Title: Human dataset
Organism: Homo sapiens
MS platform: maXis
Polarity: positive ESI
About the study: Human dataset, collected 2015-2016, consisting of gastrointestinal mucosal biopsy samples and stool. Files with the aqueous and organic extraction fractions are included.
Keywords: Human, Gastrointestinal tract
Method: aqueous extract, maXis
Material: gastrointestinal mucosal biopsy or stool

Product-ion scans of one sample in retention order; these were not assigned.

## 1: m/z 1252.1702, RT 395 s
(731.1499 179)|(685.3634 212)|(684.8669 225)|(677.8685 341)|(656.5875 333)|(332.1692 185)|(285.1253 183)|(284.1226 539)|(226.1167 414)|(212.1388 190)|(200.1034 217)|(189.1213 305)|(173.1259 193)|(143.1164 188)|(136.0745 830)|(129.1003 668)|(120.0791 1000)|(110.0703 358)

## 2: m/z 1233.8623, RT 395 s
(713.3792 234)|(685.1074 319)|(684.8636 291)|(656.8369 271)|(656.3370 290)|(284.1213 559)|(226.1518 259)|(226.1154 240)|(219.1094 210)|(191.1162 260)|(189.1229 558)|(173.1275 210)|(141.1005 228)|(136.0737 692)|(129.1012 875)|(120.0793 1000)|(115.0858 228)|(110.0700 463)

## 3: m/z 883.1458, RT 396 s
(823.9986 252)|(823.4955 262)|(716.9335 286)|(716.4330 297)|(356.1374 193)|(286.1334 172)|(259.1006 276)|(242.1445 182)|(216.0932 366)|(215.1352 209)|(205.0974 178)|(201.1199 204)|(187.1401 194)|(187.0676 192)|(173.1245 206)|(129.0993 873)|(120.0783 1000)|(102.0528 222)

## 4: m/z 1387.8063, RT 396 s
(974.8322 243)|(973.8291 227)|(875.4720 271)|(731.1356 227)|(730.8757 235)|(713.1245 242)|(685.1062 368)|(684.8517 392)|(678.3498 286)|(302.1995 288)|(284.1193 578)|(189.1179 414)|(185.1597 238)|(143.1139 234)|(136.0723 727)|(129.0998 627)|(120.0774 1000)|(110.0693 412)

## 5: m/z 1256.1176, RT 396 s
(731.1398 247)|(685.1048 289)|(684.8607 237)|(324.1244 293)|(284.1195 504)|(240.0935 338)|(231.0972 259)|(226.1484 235)|(216.0909 294)|(191.1148 256)|(189.1191 440)|(183.1459 291)|(143.1136 259)|(141.0980 327)|(136.0729 721)|(129.0998 1000)|(120.0786 867)|(110.0692 348)

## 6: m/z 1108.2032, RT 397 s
(656.8287 376)|(649.8446 248)|(603.3024 215)|(397.2001 305)|(284.1176 463)|(232.1036 245)|(226.1144 307)|(201.1168 257)|(201.0859 241)|(191.1107 224)|(189.1203 308)|(183.1076 227)|(171.1077 216)|(169.0935 249)|(136.0736 758)|(129.0992 1000)|(120.0782 895)|(110.0698 231)

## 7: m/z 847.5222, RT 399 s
(812.8014 141)|(312.1664 120)|(201.1307 201)|(187.1138 134)|(185.1720 126)|(185.1002 120)|(183.1560 201)|(173.1339 132)|(169.1396 120)|(169.1044 124)|(167.0894 128)|(159.0976 489)|(157.1036 160)|(136.0805 473)|(130.0707 275)|(129.1073 1000)|(120.0851 393)|(110.0754 465)

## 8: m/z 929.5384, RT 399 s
(813.4761 157)|(813.1394 167)|(812.8040 265)|(812.4678 163)|(312.1669 172)|(226.1261 165)|(211.1535 169)|(197.1374 171)|(185.0963 180)|(183.1564 202)|(167.0876 202)|(159.0982 530)|(157.1027 161)|(136.0803 542)|(130.0708 184)|(129.1069 1000)|(120.0850 396)|(110.0758 271)

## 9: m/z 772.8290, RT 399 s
(216.1426 170)|(212.1087 127)|(201.1311 182)|(200.1488 178)|(197.1359 132)|(186.1298 194)|(183.1206 157)|(173.1336 219)|(171.1184 141)|(169.1405 148)|(159.0963 195)|(143.1235 182)|(141.1072 239)|(136.0802 309)|(129.1072 1000)|(120.0854 735)|(110.0756 284)|(102.0586 146)

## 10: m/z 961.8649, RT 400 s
(812.8043 178)|(500.2497 215)|(341.2309 154)|(242.1547 158)|(216.1414 245)|(216.1054 199)|(212.1115 198)|(201.1286 284)|(197.1342 151)|(173.1362 166)|(169.1398 302)|(159.0979 453)|(136.0807 399)|(132.0841 152)|(130.0691 191)|(129.1068 1000)|(120.0838 528)|(110.0761 278)

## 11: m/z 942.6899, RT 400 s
(840.4252 143)|(824.0522 150)|(823.5537 261)|(716.9820 187)|(716.4786 192)|(259.1172 249)|(233.0701 164)|(216.1075 212)|(213.1685 215)|(201.1316 148)|(187.1519 178)|(185.1736 179)|(173.1344 157)|(136.0815 161)|(129.1084 745)|(120.0856 1000)|(110.0762 307)|(102.0587 222)

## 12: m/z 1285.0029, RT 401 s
(912.5337 214)|(731.4382 256)|(656.6225 302)|(284.1369 619)|(266.1779 197)|(249.1345 211)|(226.1272 195)|(219.1232 204)|(201.1333 226)|(191.1262 218)|(189.1307 260)|(183.1579 196)|(143.1233 323)|(136.0813 420)|(132.1089 254)|(129.1081 1000)|(120.0856 966)|(110.0761 278)

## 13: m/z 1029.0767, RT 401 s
(430.2367 174)|(379.2176 161)|(316.1695 215)|(277.1362 208)|(261.1717 157)|(249.1344 191)|(212.1146 310)|(201.1322 285)|(197.1361 166)|(185.1724 161)|(159.0979 406)|(136.0811 383)|(132.0859 156)|(130.0712 235)|(129.1078 1000)|(120.0846 461)|(110.0755 226)|(101.0768 162)

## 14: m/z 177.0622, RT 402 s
(150.0329 92)|(149.0300 1000)|(122.0380 103)|(121.0347 475)|(93.0383 62)

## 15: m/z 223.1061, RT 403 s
(150.0331 128)|(149.0300 1000)|(121.0337 133)

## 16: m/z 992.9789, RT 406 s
(350.2004 311)|(251.1395 273)|(240.1234 408)|(237.1228 896)|(226.1435 247)|(220.0960 307)|(213.0753 460)|(209.0926 253)|(186.1146 337)|(183.1392 256)|(173.1184 254)|(166.0532 526)|(159.0836 402)|(156.0701 262)|(136.0667 346)|(129.0949 1000)|(120.0747 503)|(110.0652 574)

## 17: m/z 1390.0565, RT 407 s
(973.8330 306)|(875.4393 339)|(684.8506 373)|(585.3005 326)|(581.2841 321)|(284.1193 824)|(249.1582 362)|(219.1085 328)|(211.1415 346)|(191.1153 340)|(189.1213 566)|(152.0537 319)|(136.0730 671)|(132.0999 403)|(130.1018 383)|(129.1010 837)|(120.0781 1000)|(115.0822 296)

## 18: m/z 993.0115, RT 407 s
(655.3272 287)|(585.2894 256)|(451.2652 269)|(355.1921 306)|(342.1740 291)|(292.1290 302)|(284.1186 442)|(237.1291 722)|(235.1028 347)|(220.1051 470)|(213.0843 570)|(209.1361 264)|(159.0896 377)|(136.0743 607)|(129.1001 809)|(120.0784 604)|(110.0695 1000)|(102.0524 267)

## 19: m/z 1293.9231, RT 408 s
(731.1329 300)|(685.1142 388)|(656.3268 345)|(649.5947 340)|(631.5700 382)|(284.1208 570)|(226.1510 370)|(226.1176 300)|(204.0833 384)|(189.1206 463)|(185.1267 402)|(169.0931 313)|(155.1165 300)|(138.0534 645)|(136.0736 622)|(129.1004 670)|(121.0796 301)|(120.0788 1000)

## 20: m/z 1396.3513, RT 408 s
(731.1295 434)|(684.8536 402)|(656.3312 361)|(369.2086 420)|(284.1218 1000)|(242.1472 386)|(240.0919 356)|(201.1192 428)|(189.1212 803)|(185.1257 350)|(183.1469 417)|(152.0541 578)|(143.1137 379)|(136.0740 787)|(129.1003 522)|(120.0789 895)|(112.0468 412)|(110.0694 511)

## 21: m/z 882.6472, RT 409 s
(840.3953 212)|(824.0237 327)|(823.5186 239)|(716.4542 352)|(286.1400 220)|(284.1283 207)|(242.1532 228)|(226.1227 264)|(216.1005 387)|(213.0875 272)|(199.1097 253)|(187.1462 282)|(187.0727 202)|(143.1189 225)|(136.0770 540)|(129.1033 1000)|(120.0820 909)|(110.0718 640)

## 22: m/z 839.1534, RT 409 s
(284.1307 252)|(237.1357 421)|(226.1552 224)|(213.0887 385)|(209.1063 247)|(199.1096 245)|(186.1255 247)|(185.0941 223)|(173.1293 252)|(166.0645 333)|(159.0905 284)|(156.0787 365)|(136.0772 756)|(130.0669 245)|(129.1035 759)|(120.0816 1000)|(110.0723 753)|(102.0562 253)

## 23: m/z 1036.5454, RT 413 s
(543.3073 291)|(426.2373 288)|(413.2098 299)|(398.1919 332)|(384.1868 342)|(373.1785 365)|(357.1643 301)|(243.1124 306)|(240.1318 342)|(234.1220 281)|(226.1517 286)|(217.1357 377)|(201.1227 523)|(159.0880 475)|(143.0797 377)|(136.0744 768)|(129.1022 602)|(120.0793 1000)

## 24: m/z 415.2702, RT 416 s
(415.2733 1000)|(374.9990 85)|(347.7025 91)|(318.0808 93)|(312.2204 64)|(299.0601 116)|(281.0476 101)|(269.0363 74)|(251.0351 73)|(227.0349 68)|(213.8931 84)|(203.1356 62)|(199.9720 61)|(187.0816 69)|(151.0580 61)|(149.0273 73)|(135.0824 78)|(116.9769 101)

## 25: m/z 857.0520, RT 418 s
(427.1752 125)|(300.1500 122)|(284.1174 146)|(240.1304 154)|(228.1304 148)|(213.0827 162)|(185.1603 134)|(185.0878 134)|(171.1098 213)|(160.0908 136)|(159.0887 669)|(141.0991 131)|(136.0729 287)|(132.0766 127)|(130.0621 228)|(129.0994 1000)|(120.0786 678)|(101.0688 135)

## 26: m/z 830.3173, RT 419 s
(286.1223 132)|(254.1445 135)|(227.0999 123)|(226.1506 159)|(213.0851 182)|(201.1195 156)|(197.1229 183)|(187.0686 135)|(186.1195 186)|(169.1303 126)|(159.0877 823)|(136.0729 389)|(132.0779 128)|(130.0623 162)|(129.0994 1000)|(120.0785 773)|(110.0677 205)|(102.0525 195)

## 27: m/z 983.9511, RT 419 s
(470.2190 216)|(427.1727 222)|(357.1747 221)|(357.1354 407)|(312.1511 238)|(244.0879 726)|(242.1474 266)|(229.0778 227)|(228.1336 260)|(227.0992 263)|(185.1222 218)|(169.1304 233)|(159.0863 495)|(136.0728 581)|(129.1004 1000)|(120.0783 772)|(114.0507 263)|(110.0683 308)

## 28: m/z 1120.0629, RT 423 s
(470.2195 479)|(357.1643 267)|(357.1368 583)|(246.1034 333)|(244.0888 1000)|(235.1025 320)|(231.0954 312)|(229.0791 386)|(226.0790 266)|(199.1038 251)|(187.0702 246)|(159.0861 251)|(136.0726 692)|(133.0595 256)|(130.0608 261)|(129.1001 763)|(120.0786 811)|(110.0677 329)

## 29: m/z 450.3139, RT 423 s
(415.2973 233)|(414.2943 1000)|(340.2654 200)|(339.2623 710)|(322.2534 185)|(321.2527 397)|(215.1747 301)|(211.1433 162)|(201.1600 542)|(189.1586 161)|(177.1231 238)|(175.1442 221)|(161.1285 268)|(159.1138 180)|(158.0786 276)|(149.1292 154)|(147.1141 219)|(133.0976 165)

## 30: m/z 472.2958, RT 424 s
(472.2968 1000)|(454.2845 80)|(442.4209 58)|(397.2610 102)|(391.1576 53)|(388.2851 54)|(387.7875 51)|(359.2448 48)|(314.1576 57)|(307.0181 55)|(293.2849 51)|(283.0908 54)|(276.1405 48)|(224.1210 60)|(201.1641 54)|(148.1196 50)|(131.0696 48)|(126.0973 48)

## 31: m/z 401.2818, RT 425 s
(401.2829 1000)|(373.9615 72)|(357.9892 55)|(343.1324 49)|(338.9988 46)|(337.9858 59)|(314.9382 56)|(295.9716 47)|(282.0396 56)|(254.9273 48)|(247.9297 61)|(240.9118 52)|(179.1349 47)|(152.1635 52)|(133.9718 46)|(130.9883 45)|(117.9574 108)|(101.9488 46)

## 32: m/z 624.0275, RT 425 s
(622.0239 1000)|(540.0005 127)

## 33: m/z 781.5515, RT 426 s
(226.1510 129)|(226.1134 175)|(216.0948 138)|(215.1355 202)|(201.1204 141)|(197.1237 143)|(185.0891 163)|(173.1243 144)|(171.1096 151)|(169.1328 181)|(160.0922 189)|(159.0887 637)|(155.0792 144)|(136.0734 536)|(130.0630 175)|(129.1002 1000)|(120.0786 636)|(110.0685 314)

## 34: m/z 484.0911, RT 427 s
(278.0355 73)|(277.0344 326)|(276.0385 132)|(275.0365 694)|(274.0308 54)|(253.8725 54)|(192.0458 74)|(182.9828 56)|(167.9200 55)|(162.9689 95)|(160.9725 366)|(159.9785 108)|(159.0264 56)|(158.9747 1000)|(141.0164 153)|(129.0684 315)|(112.0407 50)|(98.0301 59)

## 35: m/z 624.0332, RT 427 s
(622.0298 1000)|(558.0162 63)|(540.0056 135)|(477.9886 51)

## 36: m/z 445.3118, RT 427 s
(445.3115 1000)|(443.3159 71)|(405.6924 59)|(385.4594 63)|(339.8880 81)|(339.2716 118)|(325.2077 62)|(292.8328 57)|(291.8881 64)|(265.1437 63)|(252.1398 89)|(241.0774 64)|(203.0054 72)|(181.0171 81)|(139.8878 59)|(134.0647 76)|(133.0642 256)|(117.0420 66)

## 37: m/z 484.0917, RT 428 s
(344.8351 112)|(278.0365 132)|(277.0347 350)|(275.0375 470)|(211.0797 109)|(197.9954 105)|(196.9914 132)|(162.9650 106)|(162.1127 231)|(160.9722 874)|(159.9777 145)|(159.0265 108)|(158.9757 1000)|(157.1210 112)|(152.0545 99)|(149.0253 118)|(129.0707 250)|(98.0439 100)

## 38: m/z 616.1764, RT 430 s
(616.1768 1000)|(614.1796 53)|(559.1692 31)|(558.1653 144)|(557.1634 380)|(556.1694 19)|(555.1664 29)|(498.1496 27)

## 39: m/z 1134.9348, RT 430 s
(1092.6116 273)|(1091.6104 309)|(1020.5709 345)|(907.4899 381)|(795.4064 265)|(794.4039 526)|(631.3403 312)|(525.2652 236)|(433.1558 268)|(336.0656 269)|(326.1694 371)|(315.1283 422)|(223.0197 1000)|(204.1318 490)|(195.0244 322)|(136.0746 425)|(129.1018 360)|(120.0805 481)

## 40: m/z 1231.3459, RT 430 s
(1231.3422 291)|(842.0951 72)|(617.1768 227)|(616.1732 691)|(615.1681 1000)|(572.1766 109)|(571.1763 288)|(498.1541 91)|(285.1620 88)|(284.1197 111)|(263.1110 79)|(215.1400 72)|(173.1271 81)|(143.0829 84)|(138.0531 113)|(136.0743 268)|(129.1023 160)|(120.0790 242)

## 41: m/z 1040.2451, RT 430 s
(907.4916 545)|(795.4061 315)|(794.4020 591)|(617.1815 297)|(616.1747 771)|(525.2649 329)|(428.2097 292)|(315.1283 454)|(284.1967 281)|(244.0910 469)|(235.0209 465)|(223.0218 316)|(204.1333 459)|(183.1448 304)|(136.0746 1000)|(129.1009 869)|(120.0799 897)|(110.0695 297)

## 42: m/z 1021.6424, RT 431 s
(907.4874 337)|(794.4038 581)|(631.3398 238)|(525.2649 208)|(433.1560 220)|(428.2125 197)|(326.1698 311)|(315.1280 411)|(284.1965 264)|(244.0914 287)|(223.0194 1000)|(204.1334 300)|(195.0246 212)|(183.1478 328)|(183.0749 201)|(136.0746 774)|(129.1013 516)|(120.0801 685)

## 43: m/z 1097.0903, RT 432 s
(824.0004 261)|(794.4147 233)|(712.3351 229)|(699.3143 240)|(617.1786 493)|(616.1747 1000)|(557.1581 257)|(400.1789 227)|(369.2494 236)|(201.1229 384)|(187.0712 325)|(183.1490 246)|(159.0917 261)|(155.0787 225)|(136.0753 480)|(129.1004 733)|(120.0823 501)|(101.0679 234)

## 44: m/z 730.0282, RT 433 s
(617.1826 296)|(616.1773 597)|(326.1690 343)|(284.1960 432)|(244.0905 388)|(215.1378 293)|(213.1575 366)|(204.1350 232)|(201.1196 287)|(187.1423 266)|(185.1282 237)|(171.1118 507)|(157.1313 226)|(143.1171 367)|(136.0745 1000)|(129.1007 954)|(120.0791 990)|(110.0704 403)

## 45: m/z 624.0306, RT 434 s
(622.0297 1000)|(558.0153 46)|(540.0054 151)|(477.9884 65)

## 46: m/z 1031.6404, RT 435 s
(794.4041 331)|(676.0120 267)|(651.9941 368)|(617.1706 281)|(616.1704 465)|(313.1861 234)|(280.1251 230)|(258.1058 252)|(256.1282 233)|(244.0928 231)|(223.0183 436)|(216.1349 242)|(200.1027 349)|(185.1268 320)|(183.1448 270)|(136.0751 626)|(129.1007 972)|(120.0795 1000)

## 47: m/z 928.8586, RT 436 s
(907.4882 278)|(795.4044 234)|(794.4034 465)|(326.1704 341)|(315.1289 389)|(284.1959 327)|(244.0919 398)|(242.1503 235)|(223.0203 794)|(204.1333 213)|(195.0245 225)|(183.1477 325)|(177.9981 229)|(171.1125 225)|(157.1321 223)|(136.0747 1000)|(129.1016 407)|(120.0802 931)

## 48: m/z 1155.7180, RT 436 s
(1091.6145 476)|(1020.5682 462)|(907.4881 351)|(794.4003 504)|(617.1786 660)|(616.1761 868)|(525.2643 411)|(522.1281 491)|(315.1266 359)|(280.0410 417)|(235.0211 397)|(204.1329 644)|(183.1462 624)|(159.0927 365)|(136.0748 1000)|(129.1008 564)|(120.0791 915)|(110.0704 516)

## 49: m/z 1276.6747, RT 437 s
(1233.3500 170)|(1232.3527 313)|(1231.3470 420)|(1091.6095 193)|(1020.5703 254)|(907.4857 310)|(794.4003 378)|(631.3419 209)|(618.1756 175)|(617.1753 284)|(616.1730 603)|(615.1687 1000)|(571.1764 228)|(223.0201 457)|(204.1328 290)|(136.0733 322)|(129.1007 266)|(120.0789 263)

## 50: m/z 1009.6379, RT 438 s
(907.4831 539)|(795.4017 343)|(794.4005 662)|(631.3385 288)|(525.2637 344)|(454.2260 397)|(326.1682 663)|(315.1263 585)|(314.1149 378)|(284.1952 340)|(244.0906 608)|(242.1486 281)|(217.0625 336)|(204.1326 460)|(183.1470 594)|(136.0744 1000)|(129.1009 572)|(120.0794 973)

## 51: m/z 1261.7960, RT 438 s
(1091.6060 569)|(1021.5717 410)|(1020.5670 648)|(908.4874 376)|(907.4847 782)|(795.4012 477)|(794.3979 1000)|(741.3209 600)|(631.3379 620)|(616.1730 549)|(525.2632 347)|(454.2266 623)|(326.1690 852)|(314.1142 664)|(204.1319 826)|(136.0741 408)|(129.1005 355)|(120.0789 380)

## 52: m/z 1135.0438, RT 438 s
(1020.5689 512)|(907.4830 435)|(795.4039 307)|(794.4000 546)|(631.3381 305)|(617.1750 521)|(616.1712 1000)|(454.2270 289)|(326.1684 662)|(314.1142 276)|(244.0918 463)|(242.1479 352)|(223.0186 404)|(204.1318 748)|(183.1471 323)|(136.0742 538)|(129.1006 312)|(120.0791 814)

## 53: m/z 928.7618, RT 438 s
(907.4901 262)|(795.3992 295)|(794.3960 515)|(631.3336 329)|(326.1674 410)|(315.1270 389)|(284.1944 336)|(244.0909 426)|(242.1479 313)|(223.0177 365)|(221.1256 279)|(204.1327 388)|(185.1265 273)|(183.1469 421)|(136.0743 950)|(129.1006 949)|(120.0792 1000)|(110.0685 312)

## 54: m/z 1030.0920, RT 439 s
(675.6796 213)|(651.9989 188)|(617.1760 357)|(616.1729 1000)|(429.1749 186)|(428.2083 192)|(326.1718 242)|(244.0900 285)|(240.1306 182)|(211.1422 198)|(201.1214 218)|(200.1350 181)|(200.1007 183)|(183.1461 193)|(136.0732 512)|(129.1000 692)|(120.0786 724)|(101.0697 218)

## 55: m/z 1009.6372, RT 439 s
(907.4837 446)|(795.4016 283)|(794.3991 718)|(631.3358 289)|(454.2260 313)|(326.1686 687)|(315.1273 580)|(314.1144 339)|(284.1961 299)|(244.0905 481)|(242.1472 323)|(217.0617 302)|(211.1419 270)|(204.1329 397)|(183.1475 537)|(136.0745 785)|(129.1008 499)|(120.0796 1000)

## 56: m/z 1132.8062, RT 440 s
(1091.5973 209)|(1021.5726 202)|(1020.5626 255)|(907.4818 225)|(795.4037 180)|(794.4003 396)|(617.1746 311)|(616.1736 1000)|(525.2661 198)|(454.2278 196)|(326.1684 354)|(315.1260 308)|(244.0897 263)|(204.1316 332)|(183.1473 340)|(136.0750 397)|(129.1006 329)|(120.0799 393)

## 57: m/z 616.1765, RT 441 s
(616.1771 1000)|(614.1807 46)|(559.1675 26)|(558.1658 126)|(557.1636 376)|(555.1665 23)|(498.1495 29)

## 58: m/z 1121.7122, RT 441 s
(1091.6101 375)|(1020.5697 416)|(908.4937 309)|(907.4867 598)|(795.4078 390)|(794.4027 755)|(631.3403 403)|(525.2648 358)|(454.2273 553)|(326.1693 1000)|(315.1279 601)|(314.1157 499)|(244.0917 402)|(204.1330 655)|(183.1487 476)|(136.0742 652)|(129.1018 371)|(120.0797 670)

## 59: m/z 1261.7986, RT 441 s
(1091.6096 493)|(1020.5738 443)|(907.4871 550)|(795.4050 496)|(794.4028 911)|(741.3211 541)|(631.3400 428)|(616.1724 521)|(525.2657 411)|(454.2280 764)|(326.1700 1000)|(315.1267 548)|(314.1155 769)|(204.1331 571)|(183.1469 356)|(136.0748 398)|(129.1008 419)|(120.0795 409)

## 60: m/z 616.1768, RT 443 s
(616.1772 1000)|(614.1816 46)|(559.1681 26)|(558.1663 148)|(557.1631 492)|(555.1656 27)|(498.1502 31)

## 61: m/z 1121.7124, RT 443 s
(1021.5760 315)|(1020.5748 431)|(907.4881 452)|(795.4072 321)|(794.4041 791)|(631.3383 392)|(616.1768 298)|(454.2278 493)|(326.1698 1000)|(315.1273 598)|(314.1151 555)|(244.0918 651)|(217.0626 306)|(204.1330 630)|(183.1475 444)|(136.0746 640)|(129.1005 462)|(120.0794 804)

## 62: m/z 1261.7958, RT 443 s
(1091.6078 407)|(1020.5712 461)|(908.4889 449)|(907.4889 663)|(795.4091 354)|(794.4022 796)|(741.3238 516)|(631.3412 425)|(616.1739 557)|(525.2659 383)|(454.2285 569)|(388.2524 377)|(326.1698 1000)|(315.1248 414)|(314.1147 624)|(204.1328 823)|(129.1010 396)|(120.0797 508)

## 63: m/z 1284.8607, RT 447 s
(1048.0713 249)|(972.9069 235)|(823.5159 366)|(795.3952 259)|(617.1771 342)|(616.1763 1000)|(557.2422 247)|(284.1222 265)|(249.1206 245)|(243.1286 275)|(240.1348 305)|(201.1213 247)|(183.1454 370)|(136.0745 511)|(129.1014 466)|(121.0800 295)|(120.0793 476)|(110.0713 226)

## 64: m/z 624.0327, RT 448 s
(622.0295 1000)|(540.0052 121)|(477.9875 44)

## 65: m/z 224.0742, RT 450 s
(215.9973 119)|(212.8623 94)|(208.8760 89)|(191.9363 95)|(190.0024 89)|(181.0598 81)|(179.1364 84)|(167.0504 82)|(165.0652 82)|(163.0944 92)|(156.8867 119)|(150.0257 126)|(149.0221 1000)|(136.0493 106)|(123.0417 98)|(121.0285 381)|(118.0398 102)|(96.9368 102)

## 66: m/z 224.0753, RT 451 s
(208.0294 87)|(192.9125 133)|(186.9514 71)|(186.0800 57)|(182.0938 65)|(165.0550 101)|(150.9803 79)|(150.8509 66)|(150.0208 117)|(149.0222 1000)|(145.0650 66)|(124.0892 84)|(122.0296 62)|(121.0272 186)|(118.9248 56)|(109.0998 67)|(107.0827 64)|(93.0314 57)

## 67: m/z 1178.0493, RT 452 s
(1047.6169 304)|(940.5499 250)|(940.0533 273)|(889.5152 384)|(824.0053 250)|(716.9337 253)|(617.1801 255)|(616.1725 623)|(313.1541 233)|(216.0963 425)|(212.1351 277)|(201.1202 242)|(183.1473 283)|(169.0965 232)|(138.0520 324)|(129.1005 884)|(120.0796 1000)|(104.0539 270)

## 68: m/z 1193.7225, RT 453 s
(617.1769 256)|(616.1727 496)|(366.1338 296)|(325.1980 263)|(274.0918 269)|(244.0886 352)|(229.1162 324)|(226.0783 378)|(219.1147 244)|(213.0851 254)|(211.1408 254)|(204.0831 395)|(201.1203 252)|(189.1245 341)|(183.1451 348)|(136.0743 598)|(129.1018 504)|(120.0788 1000)

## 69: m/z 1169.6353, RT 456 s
(787.4225 248)|(786.4170 261)|(473.2452 250)|(366.1431 284)|(340.1555 313)|(280.1586 246)|(249.1582 299)|(242.1472 282)|(226.1171 261)|(219.1542 244)|(219.1122 284)|(204.0818 403)|(143.1152 244)|(141.0989 263)|(136.0746 695)|(129.1013 563)|(120.0805 1000)|(103.0551 276)

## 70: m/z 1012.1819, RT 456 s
(889.0275 250)|(824.0087 310)|(772.9933 185)|(716.4497 190)|(630.9197 187)|(326.1700 253)|(259.1041 301)|(258.1464 198)|(242.1484 317)|(240.1306 253)|(221.1265 211)|(216.0957 343)|(215.1373 256)|(201.1216 237)|(186.1225 212)|(136.0748 693)|(129.1008 1000)|(120.0798 875)

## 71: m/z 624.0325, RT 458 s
(622.0289 1000)|(540.0047 160)|(477.9880 59)|(393.9691 41)

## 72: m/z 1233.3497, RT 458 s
(1231.3577 694)|(677.8475 323)|(651.2913 269)|(617.1728 275)|(616.1741 598)|(615.1680 1000)|(571.1730 306)|(284.1262 260)|(258.1076 393)|(242.1949 286)|(240.0999 572)|(212.1432 347)|(185.1256 266)|(159.0869 349)|(138.0538 308)|(136.0755 791)|(129.1008 690)|(120.0793 502)

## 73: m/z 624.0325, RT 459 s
(622.0294 1000)|(558.0164 44)|(540.0052 111)|(477.9879 42)

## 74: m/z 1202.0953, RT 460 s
(809.4343 385)|(684.8524 364)|(616.1772 715)|(509.2786 324)|(343.1605 488)|(284.1241 343)|(270.1889 327)|(270.1430 335)|(229.1174 388)|(201.1219 348)|(198.1230 388)|(171.0761 343)|(159.0910 705)|(136.0749 776)|(129.1022 966)|(120.0785 1000)|(115.0888 327)|(110.0719 657)
